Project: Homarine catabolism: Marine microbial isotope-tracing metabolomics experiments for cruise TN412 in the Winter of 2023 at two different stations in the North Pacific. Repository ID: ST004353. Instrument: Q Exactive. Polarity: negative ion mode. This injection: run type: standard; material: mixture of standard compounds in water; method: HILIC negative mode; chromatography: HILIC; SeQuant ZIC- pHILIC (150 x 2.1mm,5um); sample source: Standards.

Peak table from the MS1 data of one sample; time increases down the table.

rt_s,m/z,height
1328,174.974,4.6e4
1328,97.040,4.1e4
1328,272.924,4.0e4
1328,189.078,2.7e4
1329,61.017,2.1e5
1329,136.051,1.5e5
1329,81.045,8.7e4
1329,118.008,6.0e4
1329,113.035,3.1e4
1329,211.912,3.0e4
1329,112.998,2.5e4
1330,148.112,3.7e4
1330,166.952,3.4e4
1331,263.912,4.5e4
1331,100.039,3.4e4
1331,194.969,3.0e4
1332,212.132,3.4e4
1332,72.008,3.1e4
1332,220.938,3.1e4
1334,145.123,2.4e4
1335,120.056,1.0e5
1335,90.009,6.9e4
1335,82.040,6.4e4
1335,212.017,3.5e4
1335,215.010,3.3e4
1335,115.003,2.9e4
1335,116.024,2.9e4
1335,108.056,2.8e4
1336,257.921,4.2e4
1336,340.917,2.9e4
1336,123.019,2.5e4
1337,133.051,7.4e4
1337,130.040,7.4e4
1337,123.055,6.1e4
1337,137.035,4.5e4
1337,102.027,4.5e4
1337,119.024,4.0e4
1337,172.062,2.9e4
1337,61.027,6.9e4
1337,254.923,3.6e4
1337,150.959,3.3e4
1338,122.035,9.9e4
1338,212.876,2.9e4
1339,175.062,5.8e4
1339,254.425,3.7e4
1339,160.051,2.7e4
1340,261.913,4.6e4
1340,102.988,3.8e4
1340,319.886,2.7e4
1340,143.070,2.7e4
1340,72.008,2.7e4
1341,68.013,1.8e5
1341,145.051,1.2e5
1341,92.024,1.1e5
1341,95.024,1.0e5
1341,105.045,9.7e4
1341,107.024,7.6e4
1341,171.067,5.4e4
1341,121.040,4.9e4
1341,288.909,3.9e4
1341,99.019,3.8e4
1341,189.078,3.8e4
1341,173.046,2.1e4
1342,134.035,9.2e4
1342,93.008,7.6e4
1342,147.067,4.6e4
1342,111.055,4.4e4
1342,151.039,3.9e4
1343,312.897,4.1e4
1343,99.925,3.6e4
1343,114.933,3.5e4
1343,139.937,3.1e4
1343,166.952,3.0e4
1343,180.958,2.9e4
1343,300.924,2.5e4
1343,174.941,2.3e4
1344,256.923,4.4e4
1344,134.071,2.9e4
1345,65.997,7.2e4
1345,125.035,4.5e4
1345,187.062,2.9e4
1346,158.963,5.3e4
1346,114.019,3.7e4
1346,254.924,2.7e4
1346,107.049,2.3e4
1347,124.051,5.0e4
1347,221.937,2.9e4
1347,138.066,2.4e4
1349,146.024,3.3e4
1349,264.413,2.5e4
1349,102.055,2.2e4
1350,249.971,3.1e4
1350,72.008,2.8e4
1350,250.922,2.6e4
1351,129.091,9.2e4
1351,256.424,3.4e4
1352,78.918,2.6e4
1352,257.948,4.1e4
1352,147.067,4.0e4
1352,87.019,3.6e4
1352,194.970,3.4e4
1352,148.112,3.3e4
1353,253.925,4.5e4
1353,112.984,4.3e4
1353,199.170,3.7e4
1353,173.977,3.4e4
1354,230.955,3.5e4
1354,272.924,3.2e4
1355,171.067,3.4e4
1355,222.444,3.2e4
1355,139.937,3.0e4
1356,256.923,4.3e4
1356,115.003,2.8e4
1357,283.630,3.7e4
1357,186.933,3.5e4
1357,116.024,2.2e4
1358,137.940,1.7e5
1358,61.036,7.1e4
1358,61.004,6.0e4
1358,257.948,3.3e4
1358,319.886,3.1e4
1358,261.913,3.1e4
1359,66.008,6.7e4
1359,65.997,5.0e4
1359,111.019,4.4e4
1359,111.055,3.5e4
1359,134.960,3.3e4
1359,158.016,2.3e4
1359,180.958,2.2e4
1360,188.459,4.8e4
1360,226.888,2.9e4
1361,254.425,3.4e4
1362,220.938,4.9e4
1364,137.940,1.5e5
1364,274.945,2.6e4
1365,263.912,6.2e4
1365,145.973,2.9e4
1365,169.098,2.4e4
1365,61.027,6.7e4
1365,95.979,3.2e4
1365,166.952,2.8e4
1365,151.039,2.7e4
1366,61.017,1.9e5
1366,124.051,4.1e4
1366,347.882,3.6e4
1366,102.055,3.5e4
1367,61.017,1.6e5
1367,134.960,2.4e4
1368,71.013,4.5e4
1368,171.067,4.3e4
1368,112.985,4.2e4
1368,188.957,2.8e4
1368,173.977,2.8e4
1368,138.066,2.6e4
1368,99.008,2.2e4
1369,65.997,5.5e4
1369,108.019,5.4e4
1369,125.035,4.2e4
1369,82.960,3.6e4
1369,111.019,3.2e4
1369,115.003,2.4e4
1369,123.967,2.3e4
1371,220.938,3.7e4
1371,297.908,3.5e4
1372,199.170,3.1e4
1373,228.070,2.7e4
1373,91.039,1.8e4
1374,156.908,6.7e4
1374,160.909,2.8e4
1375,149.962,2.9e4
1375,158.908,2.9e4
1378,256.923,4.2e4
1379,61.017,1.7e5
1379,256.423,5.8e4
1379,207.948,4.6e4
1380,99.044,2.6e4
1380,257.423,2.4e4
1381,129.091,8.4e4
1381,310.898,6.5e4
1381,123.019,4.1e4
1381,129.030,3.7e4
1381,194.970,3.5e4
1381,72.008,2.6e4
1381,82.029,1.5e5
1381,136.051,1.5e5
1381,122.035,1.3e5
1381,163.062,1.3e5
1381,120.056,9.1e4
1381,311.398,6.9e4
1381,111.055,5.5e4
1381,149.046,4.3e4
1381,250.963,3.7e4
1381,138.066,3.5e4
1381,192.976,3.3e4
1381,84.019,2.4e4
1381,326.903,2.3e4
1382,226.888,2.6e4
1383,76.997,3.7e4
1384,100.985,2.0e5
1384,96.959,1.9e5
